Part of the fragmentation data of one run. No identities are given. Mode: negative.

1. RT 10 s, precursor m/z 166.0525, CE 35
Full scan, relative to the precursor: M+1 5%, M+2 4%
**dominant, above 50% of base peak** 166.0525
**intermediate, 10-50%** 79.9556
**minor, below 10%** 68.9941 80.9635

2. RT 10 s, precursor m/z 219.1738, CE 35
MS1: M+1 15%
**dominant, above 50% of base peak** 219.1738
**minor, below 10%** 219.0749 219.0952 219.1151 219.2631

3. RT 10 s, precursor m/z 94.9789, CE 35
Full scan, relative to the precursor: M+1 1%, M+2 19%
**dominant, above 50% of base peak** 76.9683 94.9788

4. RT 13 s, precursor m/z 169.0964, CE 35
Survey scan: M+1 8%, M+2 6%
**dominant, above 50% of base peak** 169.0963
**minor, below 10%** 52.9309 68.0120 71.0120 125.0950 140.0700 142.1219 152.1053

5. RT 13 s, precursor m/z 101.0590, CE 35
**dominant, above 50% of base peak** 56.9942 60.9915 101.0590
**intermediate, 10-50%** 61.9867
**minor, below 10%** 99.0410

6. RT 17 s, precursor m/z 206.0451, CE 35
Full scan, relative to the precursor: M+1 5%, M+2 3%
**dominant, above 50% of base peak** 166.0525
**minor, below 10%** 79.9555

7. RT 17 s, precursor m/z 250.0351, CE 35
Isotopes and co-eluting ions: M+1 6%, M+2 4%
**dominant, above 50% of base peak** 166.0525

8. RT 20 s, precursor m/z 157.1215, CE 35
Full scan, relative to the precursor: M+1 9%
**dominant, above 50% of base peak** 157.1217
**intermediate, 10-50%** 90.9698 113.0592
**minor, below 10%** 70.8910 80.0729 108.8815 134.9714

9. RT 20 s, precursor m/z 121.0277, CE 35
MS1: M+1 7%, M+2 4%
**dominant, above 50% of base peak** 121.0278
**intermediate, 10-50%** 79.9559 94.9916
**minor, below 10%** 68.8844

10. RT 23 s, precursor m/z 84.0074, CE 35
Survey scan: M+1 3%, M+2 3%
**dominant, above 50% of base peak** 51.1073 55.0566 64.5375

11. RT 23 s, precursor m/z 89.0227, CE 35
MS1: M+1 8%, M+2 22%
**dominant, above 50% of base peak** 89.0227
**minor, below 10%** 59.0121 71.0120 73.0099

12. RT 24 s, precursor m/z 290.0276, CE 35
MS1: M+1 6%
**dominant, above 50% of base peak** 166.0527
**minor, below 10%** 52.9395 57.0645 65.9846

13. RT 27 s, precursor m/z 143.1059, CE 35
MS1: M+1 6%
**dominant, above 50% of base peak** 143.1059
**intermediate, 10-50%** 99.0434
**minor, below 10%** 61.0144 78.9984 99.0796

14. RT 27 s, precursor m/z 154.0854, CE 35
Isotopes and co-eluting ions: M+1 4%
**dominant, above 50% of base peak** 154.0857
**intermediate, 10-50%** 85.0026 127.0242
**minor, below 10%** 92.1031

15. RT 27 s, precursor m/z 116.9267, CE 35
**dominant, above 50% of base peak** 60.9915 73.0279 116.9266
**intermediate, 10-50%** 72.9681 99.9240
**minor, below 10%** 61.8893 99.0069

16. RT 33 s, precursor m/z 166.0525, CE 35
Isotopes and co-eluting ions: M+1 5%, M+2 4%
**dominant, above 50% of base peak** 166.0524
**intermediate, 10-50%** 79.9556
**minor, below 10%** 68.9941 80.9634

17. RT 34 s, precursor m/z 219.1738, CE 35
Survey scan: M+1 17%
**dominant, above 50% of base peak** 219.1739
**minor, below 10%** 219.0776 219.1149 219.2587

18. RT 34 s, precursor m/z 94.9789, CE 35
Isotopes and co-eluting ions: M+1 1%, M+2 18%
**dominant, above 50% of base peak** 76.9683 94.9789

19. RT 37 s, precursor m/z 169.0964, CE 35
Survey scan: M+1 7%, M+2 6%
**dominant, above 50% of base peak** 169.0964
**minor, below 10%** 53.9642 71.0120 93.9988 125.0951

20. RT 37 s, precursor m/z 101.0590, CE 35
**dominant, above 50% of base peak** 56.9942 60.9915 101.0590
**minor, below 10%** 61.9867 99.0410

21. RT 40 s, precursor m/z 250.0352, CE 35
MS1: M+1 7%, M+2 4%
**dominant, above 50% of base peak** 166.0525

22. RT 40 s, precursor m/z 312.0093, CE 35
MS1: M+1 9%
**dominant, above 50% of base peak** 166.0525
**minor, below 10%** 79.9559

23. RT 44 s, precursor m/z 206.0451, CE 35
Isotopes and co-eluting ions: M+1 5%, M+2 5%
**dominant, above 50% of base peak** 166.0526
**minor, below 10%** 79.9556

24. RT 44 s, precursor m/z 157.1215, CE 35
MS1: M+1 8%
**dominant, above 50% of base peak** 157.1216
**intermediate, 10-50%** 90.9695 113.0590
**minor, below 10%** 96.9659 125.9945 141.8205

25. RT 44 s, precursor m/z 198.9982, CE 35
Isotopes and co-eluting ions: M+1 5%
**dominant, above 50% of base peak** 128.9950
**intermediate, 10-50%** 58.9923 68.9941 146.9857
**minor, below 10%** 180.9417

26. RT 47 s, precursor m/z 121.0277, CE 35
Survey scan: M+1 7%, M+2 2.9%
**dominant, above 50% of base peak** 121.0278
**intermediate, 10-50%** 93.0328
**minor, below 10%** 51.5753 74.9183 77.2136 111.4253

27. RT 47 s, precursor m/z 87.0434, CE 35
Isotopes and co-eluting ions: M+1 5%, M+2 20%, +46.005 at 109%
**dominant, above 50% of base peak** 87.0435
**minor, below 10%** 55.9704 62.2975 65.4257 76.0372 83.1954

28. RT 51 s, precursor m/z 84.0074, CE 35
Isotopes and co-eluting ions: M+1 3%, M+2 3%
**dominant, above 50% of base peak** 56.0384 65.2499 75.6507

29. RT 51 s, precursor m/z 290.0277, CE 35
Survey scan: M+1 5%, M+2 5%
**dominant, above 50% of base peak** 166.0526
**minor, below 10%** 50.1111 57.1626 75.5851 76.1027 91.2412 110.8716

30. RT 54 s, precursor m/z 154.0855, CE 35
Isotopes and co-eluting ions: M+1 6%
**dominant, above 50% of base peak** 154.0857
**intermediate, 10-50%** 85.0028 110.0594 127.0246
**minor, below 10%** 126.0434 136.9955

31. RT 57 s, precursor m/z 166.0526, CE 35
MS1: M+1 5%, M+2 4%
**dominant, above 50% of base peak** 166.0525
**intermediate, 10-50%** 79.9556
**minor, below 10%** 68.9940 80.9635

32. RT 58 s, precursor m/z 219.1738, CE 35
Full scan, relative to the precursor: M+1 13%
**dominant, above 50% of base peak** 219.1739
**minor, below 10%** 219.0911 219.1145 219.1388 219.2191 219.2682

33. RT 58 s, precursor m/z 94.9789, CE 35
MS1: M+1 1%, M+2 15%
**dominant, above 50% of base peak** 76.9683 94.9788

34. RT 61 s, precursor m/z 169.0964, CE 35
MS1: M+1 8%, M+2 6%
**dominant, above 50% of base peak** 169.0964
**minor, below 10%** 63.9800 65.9531 66.0333 71.0120 81.9513 125.0953

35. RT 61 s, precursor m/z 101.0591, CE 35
**dominant, above 50% of base peak** 56.9942 60.9915 101.0590
**minor, below 10%** 61.9867 99.0409

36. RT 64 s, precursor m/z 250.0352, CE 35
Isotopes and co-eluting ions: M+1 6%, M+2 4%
**dominant, above 50% of base peak** 166.0526

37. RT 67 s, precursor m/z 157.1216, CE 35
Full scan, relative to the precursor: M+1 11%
**dominant, above 50% of base peak** 157.1216
**intermediate, 10-50%** 90.9697 113.0592
**minor, below 10%** 73.9789 118.0499 139.0080

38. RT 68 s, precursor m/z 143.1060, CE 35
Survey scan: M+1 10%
**dominant, above 50% of base peak** 143.1059
**intermediate, 10-50%** 78.9984 99.0433 99.9241
**minor, below 10%** 61.0437 73.0278 103.9472

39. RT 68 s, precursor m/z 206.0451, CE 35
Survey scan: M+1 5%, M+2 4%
**dominant, above 50% of base peak** 166.0525
**minor, below 10%** 79.9556

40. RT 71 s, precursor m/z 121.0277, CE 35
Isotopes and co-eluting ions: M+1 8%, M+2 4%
**dominant, above 50% of base peak** 121.0277
**intermediate, 10-50%** 79.9557 93.0327
**minor, below 10%** 59.0818

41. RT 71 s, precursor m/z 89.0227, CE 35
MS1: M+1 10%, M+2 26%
**dominant, above 50% of base peak** 89.0227
**minor, below 10%** 59.0123 73.0098

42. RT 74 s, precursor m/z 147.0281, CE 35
**dominant, above 50% of base peak** 61.9867
**intermediate, 10-50%** 120.0650 147.0282

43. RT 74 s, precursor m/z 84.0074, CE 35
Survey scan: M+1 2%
**dominant, above 50% of base peak** 63.6197 68.4015 82.1367

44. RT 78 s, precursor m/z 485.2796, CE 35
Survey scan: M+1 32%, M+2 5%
**dominant, above 50% of base peak** 485.2797
**minor, below 10%** 53.9184 53.9213 469.2496

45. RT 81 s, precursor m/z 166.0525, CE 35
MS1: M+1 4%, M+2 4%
**dominant, above 50% of base peak** 166.0525
**intermediate, 10-50%** 79.9556
**minor, below 10%** 68.9941 80.9636

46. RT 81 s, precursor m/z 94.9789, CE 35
**dominant, above 50% of base peak** 76.9683 94.9788

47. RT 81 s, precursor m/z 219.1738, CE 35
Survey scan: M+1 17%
**dominant, above 50% of base peak** 219.1740
**minor, below 10%** 219.0919 219.1140 219.2100 219.2165 219.2680

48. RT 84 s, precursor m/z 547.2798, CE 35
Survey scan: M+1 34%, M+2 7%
**dominant, above 50% of base peak** 485.2795
**minor, below 10%** 53.9213

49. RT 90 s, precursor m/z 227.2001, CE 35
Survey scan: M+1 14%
**dominant, above 50% of base peak** 227.2001
**minor, below 10%** 227.1184 227.1524 227.2368

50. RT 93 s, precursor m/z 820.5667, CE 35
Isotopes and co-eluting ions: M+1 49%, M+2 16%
**dominant, above 50% of base peak** 255.2314 281.2469
**intermediate, 10-50%** 78.9573 124.9991
**minor, below 10%** 152.9940 163.0147 179.0096 253.2157

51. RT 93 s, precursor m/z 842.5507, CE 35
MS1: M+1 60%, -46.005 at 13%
**dominant, above 50% of base peak** 255.2314
**intermediate, 10-50%** 78.9573 124.9991 152.9941 303.2313
**minor, below 10%** 253.2160

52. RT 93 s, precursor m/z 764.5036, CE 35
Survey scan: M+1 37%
**dominant, above 50% of base peak** 124.9991 227.2001 253.2158
**intermediate, 10-50%** 78.9573 152.9941 255.2315 281.2471
**minor, below 10%** 163.0148 179.0096 225.1845

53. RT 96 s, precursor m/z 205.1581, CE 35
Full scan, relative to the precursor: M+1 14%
**dominant, above 50% of base peak** 205.1580
**minor, below 10%** 205.0859 205.1908 205.1980 205.2409

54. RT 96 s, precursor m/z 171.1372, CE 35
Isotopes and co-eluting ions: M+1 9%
**dominant, above 50% of base peak** 171.1372
**minor, below 10%** 96.9583 127.0747

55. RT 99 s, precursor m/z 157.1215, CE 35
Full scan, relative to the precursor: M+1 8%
**dominant, above 50% of base peak** 157.1216
**minor, below 10%** 157.0594 157.0723 157.0872 157.1005 157.1487 157.1784

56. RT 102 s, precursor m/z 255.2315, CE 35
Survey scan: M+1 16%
**dominant, above 50% of base peak** 255.2312
**minor, below 10%** 255.1098 255.1391 255.1859 255.2889

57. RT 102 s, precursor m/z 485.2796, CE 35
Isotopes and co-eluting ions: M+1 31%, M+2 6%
**dominant, above 50% of base peak** 485.2796
**minor, below 10%** 53.9183 53.9213

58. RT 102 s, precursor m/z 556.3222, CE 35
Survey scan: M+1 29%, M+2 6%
**dominant, above 50% of base peak** 152.9940 255.2313
**intermediate, 10-50%** 78.9573 124.9990
**minor, below 10%** 96.9678 111.9549 179.0095 180.0173 409.2335

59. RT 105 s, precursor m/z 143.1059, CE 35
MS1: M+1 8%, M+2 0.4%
**dominant, above 50% of base peak** 143.1058
**minor, below 10%** 143.0565 143.0687 143.1499

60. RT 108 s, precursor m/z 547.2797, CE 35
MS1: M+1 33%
**dominant, above 50% of base peak** 485.2796
**minor, below 10%** 53.9213

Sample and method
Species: Mus musculus
Acquired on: Thermo Q Exactive Orbitrap
Sample: health: normal pregnancy (euglycemic); genotype: wild type dam; time: embryonic day 15; treatment: 13C-glucose infusion of dam for 3 hours; material: fetal brain; chromatography: HILIC; SeQuant ZIC-HILIC (150 x 2.1mm,5um)
Data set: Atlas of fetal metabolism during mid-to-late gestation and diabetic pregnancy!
